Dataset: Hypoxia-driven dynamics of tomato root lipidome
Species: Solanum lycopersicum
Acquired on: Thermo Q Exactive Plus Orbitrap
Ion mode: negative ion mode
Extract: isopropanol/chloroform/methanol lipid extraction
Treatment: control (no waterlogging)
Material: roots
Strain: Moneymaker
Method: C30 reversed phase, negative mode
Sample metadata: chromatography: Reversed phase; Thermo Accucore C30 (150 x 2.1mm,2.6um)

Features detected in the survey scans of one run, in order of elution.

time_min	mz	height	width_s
1.45	661.3471	7.4e4	16
1.47	117.9177	4.8e5	21
1.47	395.1710	6.3e4	32
1.47	365.0732	6.0e4	6
1.47	301.9039	5.9e4	23
1.47	277.8747	5.8e4	24
1.47	112.9977	5.8e4	47
1.50	199.8503	5.1e5	31
1.50	237.1493	4.0e5	18
1.50	359.2076	3.1e5	24
1.50	334.1658	2.3e5	27
1.50	213.9103	9.0e4	19
1.50	265.2889	7.7e4	18
1.50	417.8756	7.5e4	29
1.50	181.8884	6.1e4	24
1.50	346.0724	6.0e4	18
1.53	303.8984	4.5e5	32
1.53	660.3425	2.5e5	16
1.53	258.0567	1.8e5	13
1.53	197.8558	7.6e4	19
1.53	152.9774	6.2e4	29
1.53	157.1223	5.7e4	16
1.55	190.9204	2.1e5	246
1.55	286.0514	2.0e5	16
1.55	179.8914	1.4e5	31
1.55	241.9134	9.8e4	19
1.55	225.8970	9.7e4	16
1.55	215.8680	9.7e4	11
1.55	287.9035	7.5e4	16
1.55	217.8651	7.1e4	8
1.55	165.8935	6.7e4	14
1.55	276.0226	5.2e4	14
1.58	257.9084	2.1e5	27
1.58	182.9877	1.2e5	177
1.58	129.9351	8.6e4	32
1.58	215.8454	7.9e4	98
1.58	360.2109	5.3e4	29
1.58	132.8989	5.2e4	31
1.61	117.9177	5.4e5	6
1.61	163.8963	2.3e5	24
1.61	213.9181	1.1e5	19
1.61	174.9253	1.1e5	24
1.61	112.9810	9.5e4	11
1.63	481.2018	8.0e4	16
1.63	267.1966	7.2e4	21
1.66	206.9721	2.5e5	207
1.66	160.9344	1.8e5	56
1.66	178.9769	1.4e5	122
1.66	116.9237	1.0e5	16
1.66	332.8265	9.3e4	32
1.66	230.9555	5.6e4	42
1.66	573.2341	5.2e4	21
1.69	562.3149	4.8e5	32
1.69	441.1959	4.7e5	27
1.69	353.2004	4.3e5	29
1.69	421.2266	3.6e5	11
1.69	180.9726	3.2e5	35
1.69	271.0644	3.0e5	18
1.69	395.1904	2.8e5	27
1.69	441.1767	1.4e5	11
1.69	115.9150	1.3e5	37
1.69	154.9731	9.0e4	34
1.69	277.1446	8.7e4	29
1.69	171.1381	7.3e4	10
1.69	413.0504	6.7e4	24
1.69	207.9305	5.3e4	27
1.71	235.9258	3.4e5	190
1.71	160.9173	1.8e5	24
1.71	351.0906	1.3e5	21
1.71	148.9379	1.0e5	404
1.71	158.9674	8.0e4	11
1.71	158.9804	7.1e4	19
1.71	194.1026	7.0e4	69
1.74	144.9282	9.7e4	27
1.74	361.9769	5.2e4	13
1.79	100.9245	5.2e5	40
1.79	221.1542	4.6e5	19
1.79	130.9277	3.3e5	39
1.79	316.0619	2.7e5	18
1.79	397.2264	2.0e5	16
1.79	115.9599	1.5e5	38
1.79	115.9226	1.4e5	14
1.79	315.2539	1.2e5	27
1.79	272.0724	6.1e4	18
1.79	272.0650	5.2e4	14
1.82	474.2624	5.1e5	22
1.82	113.0231	2.0e5	18
1.82	102.9305	1.6e5	93
1.82	229.1806	9.8e4	22
1.82	158.9813	9.2e4	22
1.82	144.9788	8.6e4	42
1.82	159.0389	8.2e4	22
1.82	423.2752	7.9e4	34
1.82	415.3178	7.6e4	22
1.82	116.9312	7.0e4	37
1.82	299.2227	6.0e4	30
1.82	102.9364	5.4e4	42
1.82	279.1634	5.2e4	14
1.85	131.9144	4.0e5	185
1.85	295.2277	1.8e5	27
1.85	115.8779	1.2e5	26
1.85	144.9162	9.1e4	50
1.85	158.9083	6.4e4	21
1.87	249.1494	1.5e5	16
1.87	115.9151	1.5e5	27
1.87	375.1847	1.4e5	10
1.87	441.2526	1.0e5	11
1.87	187.9258	1.0e5	236
1.87	243.1964	1.0e5	19
1.87	351.1846	8.5e4	16
1.87	380.0933	6.5e4	22
1.87	144.9586	5.5e4	35
1.87	440.1509	5.3e4	8
1.90	291.1604	1.5e5	22
1.90	115.8795	1.4e5	42
1.90	595.2891	1.0e5	18
1.90	424.2470	7.4e4	24
1.90	504.2733	6.4e4	29
1.90	512.2992	5.3e4	21
1.93	130.9277	3.3e5	67
1.93	360.9734	2.7e5	22
1.93	358.9764	2.4e5	22
1.93	117.9238	2.0e5	38
1.93	101.9227	1.7e5	258
1.93	297.1708	1.4e5	22
1.93	144.8651	8.9e4	49
1.93	362.9705	8.4e4	21
1.93	520.2682	7.1e4	14
1.93	281.1758	6.9e4	22
1.93	116.8856	6.8e4	16
1.95	314.9679	1.5e5	22
1.95	312.9709	1.4e5	24
1.95	116.9228	1.1e5	27
1.95	198.9214	7.6e4	106
1.95	354.2037	7.4e4	30
1.95	222.1576	7.3e4	16
1.95	346.1448	5.2e4	11
1.95	485.2790	5.1e4	6
1.98	112.9459	1.0e5	34
2.01	101.9400	3.1e5	248
2.01	327.1803	5.7e4	18
2.01	120.9212	5.3e4	18
2.03	112.9974	5.3e4	8
2.11	507.2727	8.5e4	30
2.14	559.3122	8.7e4	26
2.17	538.3149	5.5e4	34
2.19	215.8679	3.6e5	8
2.19	146.9374	2.6e5	6
2.19	225.8969	2.3e5	6
2.19	132.8666	2.3e5	8
2.19	217.8651	2.1e5	8
2.19	170.8323	2.0e5	6
2.19	168.8352	1.5e5	6
2.19	249.9779	1.1e5	13
2.19	172.8294	8.5e4	11
2.19	322.7974	7.6e4	8
2.19	188.9324	6.2e4	8
2.19	136.8710	6.2e4	5
2.19	187.9410	5.6e4	8
2.22	148.9177	2.2e5	508
2.22	144.8667	7.8e4	37
2.22	441.2526	6.7e4	14
2.25	117.9177	4.4e5	8
2.25	526.3149	3.6e5	29
2.25	293.2120	1.7e5	27
2.25	383.1864	1.6e5	30
2.25	160.8916	9.2e4	177
2.25	171.9308	8.7e4	83
2.25	529.3023	6.1e4	30
2.27	196.9212	1.2e5	322
2.27	439.2660	8.7e4	22
2.27	723.3813	6.4e4	21
2.27	116.8863	6.0e4	85
2.30	277.8747	8.4e4	48
2.30	228.9937	6.3e4	120
2.30	330.0777	5.2e4	14
2.33	115.9149	1.1e5	27
2.35	163.8963	3.3e5	78
2.35	115.9604	1.2e5	32
2.35	146.9301	1.2e5	246
2.38	117.9177	5.0e5	17
2.38	154.9731	9.9e4	92
2.38	116.9683	6.2e4	67
2.38	384.1898	5.5e4	21
2.41	438.2625	4.3e5	25
2.41	250.1447	3.9e5	24
2.41	147.9200	2.4e5	202
2.41	129.9351	1.3e5	59
2.41	115.9153	1.1e5	22
2.41	191.9187	7.1e4	49
2.43	119.9230	1.4e5	322
2.43	294.1793	1.1e5	65
2.43	127.0388	6.9e4	27
2.43	450.2624	6.3e4	33
2.46	144.9162	8.7e4	37
2.46	388.2704	7.4e4	24
2.49	571.2887	4.9e5	22
2.51	165.8934	1.1e5	69
2.54	179.8914	1.5e5	56
2.54	128.9272	1.2e5	90
